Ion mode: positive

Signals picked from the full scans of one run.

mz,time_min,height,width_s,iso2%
249.206,18.43,1.6e4,22,-
811.901,18.43,8.4e3,25,-
405.459,18.43,7.7e3,72,-
610.305,18.43,7.3e3,35,-
495.113,18.45,8.5e3,19,-
609.234,18.45,7.1e3,87,-
1123.600,18.45,5.7e3,23,-
236.114,18.45,4.5e3,12,-
318.162,18.48,2.0e4,7,-
1495.849,18.48,1.5e4,35,-
189.017,18.48,9.6e3,40,-
811.439,18.48,7.0e3,54,-
611.263,18.48,5.3e3,33,-
188.019,18.54,1.5e4,53,-
224.185,18.54,1.3e4,35,-
195.087,18.57,1.4e4,17,-
405.447,18.57,1.1e4,191,-
612.289,18.61,9.0e3,31,-
381.035,18.65,2.2e4,21,-
470.356,18.65,2.1e4,29,-
612.208,18.65,2.0e4,14,-
726.359,18.65,1.3e4,16,-
810.954,18.65,8.2e3,97,-
324.207,18.65,8.2e3,19,-
267.236,18.65,7.0e3,19,-
382.029,18.69,1.7e4,19,-
610.210,18.69,1.6e4,23,-
294.263,18.69,1.4e4,36,-
811.877,18.69,1.2e4,20,-
559.341,18.69,6.1e3,10,-
379.043,18.69,5.4e3,35,-
188.016,18.74,1.5e4,73,-
496.112,18.77,2.4e4,11,-
391.283,18.77,8.1e3,17,-
377.032,18.80,1.3e4,189,-
304.645,18.80,6.5e3,27,-
143.118,18.83,1.2e4,26,-
1104.704,18.83,8.5e3,13,-
207.159,18.83,4.6e3,17,-
381.035,18.86,2.3e4,16,-
249.206,18.93,1.3e4,39,-
224.012,18.98,1.1e4,54,-
810.453,18.98,7.1e3,37,-
551.852,19.01,1.8e4,28,-
387.128,19.01,1.4e4,8,-
189.015,19.01,1.2e4,145,-
469.347,19.01,7.9e3,14,-
195.088,19.04,1.4e4,32,-
359.748,19.04,1.2e4,16,-
610.296,19.04,1.1e4,14,-
812.414,19.04,1.1e4,40,-
308.000,19.04,1.1e4,17,-
304.646,19.04,7.8e3,12,-
405.201,19.04,5.5e3,22,-
540.594,19.04,4.4e3,14,-
332.169,19.07,1.7e4,9,-
269.813,19.07,1.1e4,9,-
1124.603,19.07,6.1e3,12,-
381.035,19.10,2.5e4,28,-
188.016,19.10,1.6e4,41,-
188.019,19.10,1.5e4,46,-
199.029,19.10,1.4e4,18,-
612.289,19.10,9.6e3,20,-
224.185,19.16,1.7e4,12,-
818.913,19.16,1.4e4,52,-
304.645,19.16,6.5e3,30,-
309.997,19.21,1.1e4,78,-
223.451,19.21,8.1e3,19,-
377.046,19.21,6.8e3,14,-
143.118,19.24,1.1e4,30,-
199.029,19.24,8.5e3,12,-
1148.758,19.24,8.3e3,10,-
1120.650,19.24,5.8e3,24,-
811.400,19.27,2.7e4,45,-
551.351,19.27,2.2e4,18,-
834.406,19.27,1.1e4,16,-
570.217,19.30,2.8e4,7,-
641.271,19.30,9.2e3,16,-
495.113,19.30,9.0e3,17,-
378.018,19.30,4.7e3,16,-
294.264,19.33,1.2e4,14,-
324.207,19.33,9.5e3,30,-
404.152,19.36,2.0e4,12,-
143.118,19.36,1.1e4,25,-
249.206,19.40,1.6e4,16,-
404.144,19.40,1.4e4,9,-
199.029,19.40,8.9e3,13,-
1125.682,19.44,1.3e4,25,-
610.273,19.48,1.8e4,60,-
405.208,19.48,9.7e3,60,-
172.133,19.48,8.9e3,27,-
381.022,19.51,4.1e3,16,-
469.339,19.54,9.0e3,37,-
1102.621,19.54,8.4e3,69,-
470.356,19.57,2.1e4,46,-
195.087,19.57,1.4e4,17,-
308.000,19.57,1.2e4,51,-
391.284,19.57,9.4e3,28,-
199.029,19.60,1.2e4,12,-
381.035,19.64,2.5e4,18,-
369.107,19.64,1.1e4,8,-
379.044,19.64,5.9e3,18,-
249.206,19.68,1.5e4,39,-
188.019,19.68,1.5e4,18,-
189.015,19.68,1.2e4,104,-
223.454,19.68,1.0e4,23,-
199.029,19.71,1.4e4,37,-
540.604,19.71,1.2e4,18,-
1139.649,19.71,1.0e4,49,-
235.173,19.71,5.4e3,46,-
1120.656,19.74,7.0e3,26,-
811.442,19.77,7.8e3,28,-
382.029,19.84,1.6e4,26,-
188.021,19.84,7.8e3,20,-
470.356,19.87,2.3e4,46,-
143.118,19.87,1.4e4,20,-
818.395,19.91,1.1e4,16,-
811.902,19.94,1.4e4,8,-
117.590,19.94,1.2e4,74,-
142.097,19.94,1.1e4,62,-
1148.756,19.94,9.8e3,17,-
405.460,19.94,7.4e3,22,-
381.035,19.98,2.2e4,16,-
469.347,20.01,9.5e3,43,-
188.021,20.01,8.2e3,26,-
540.926,20.01,6.5e3,13,-
1101.735,20.01,5.9e3,19,-
309.997,20.07,1.2e4,9,-
117.590,20.07,8.0e3,31,-
381.035,20.11,2.7e4,36,-
195.087,20.11,1.3e4,29,-
1101.761,20.11,6.2e3,16,-
378.017,20.11,5.0e3,28,-
359.745,20.15,1.2e4,14,-
812.411,20.19,1.1e4,18,-
834.407,20.19,1.1e4,43,-
382.028,20.22,1.2e4,8,-
252.217,20.25,6.7e3,10,-
609.234,20.25,6.4e3,34,-
611.265,20.25,5.1e3,11,-
224.185,20.28,1.9e4,20,-
223.453,20.28,8.1e3,13,-
812.418,20.32,9.6e3,11,-
117.591,20.32,8.4e3,15,-
551.339,20.32,6.3e3,13,-
304.644,20.35,8.1e3,38,-
540.593,20.35,8.0e3,106,-
188.016,20.40,1.9e4,77,-
1102.624,20.40,1.0e4,22,-
405.460,20.40,9.2e3,52,-
380.022,20.43,1.9e4,250,-
1495.852,20.43,1.5e4,75,-
188.019,20.43,1.4e4,72,-
811.456,20.43,4.1e3,11,-
380.036,20.46,1.3e4,31,-
1104.703,20.46,7.2e3,23,-
198.185,20.56,1.1e4,104,-
142.097,20.56,1.1e4,42,-
540.938,20.56,8.8e3,14,-
405.200,20.59,1.1e4,27,-
235.173,20.59,5.3e3,39,-
117.589,20.64,9.5e3,118,-
541.295,20.64,6.0e3,18,-
818.371,20.64,5.2e3,12,-
224.185,20.67,1.8e4,23,-
382.029,20.67,1.5e4,11,-
376.022,20.70,7.0e3,9,-
1102.738,20.73,7.0e3,12,-
470.356,20.77,2.5e4,29,-
249.206,20.77,1.8e4,20,-
143.118,20.77,1.2e4,38,-
304.644,20.80,1.0e4,33,-
199.029,20.80,9.6e3,14,-
611.277,20.80,5.4e3,12,-
811.440,20.83,8.3e3,70,-
382.029,20.88,1.9e4,20,-
224.185,20.88,1.4e4,14,-
189.016,20.88,1.1e4,23,-
405.208,20.88,9.0e3,31,-
611.264,20.88,7.0e3,18,-
1121.730,20.91,1.5e4,26,-
405.452,20.91,5.3e3,37,-
142.097,20.94,7.7e3,35,-
195.087,20.97,1.5e4,70,-
189.017,20.97,1.0e4,60,-
437.136,21.00,2.9e4,7,-
188.020,21.00,1.4e4,28,-
1101.735,21.00,9.2e3,29,-
470.356,21.03,2.5e4,49,-
382.029,21.14,1.4e4,9,-
309.997,21.14,1.3e4,16,-
727.363,21.14,8.4e3,14,-
540.624,21.14,5.6e3,20,-
382.019,21.14,5.4e3,16,-
1101.762,21.18,5.8e3,21,-
381.035,21.21,2.6e4,22,-
541.280,21.21,2.2e4,24,-
224.185,21.24,1.4e4,23,-
559.363,21.24,1.2e4,6,-
380.038,21.24,1.1e4,29,-
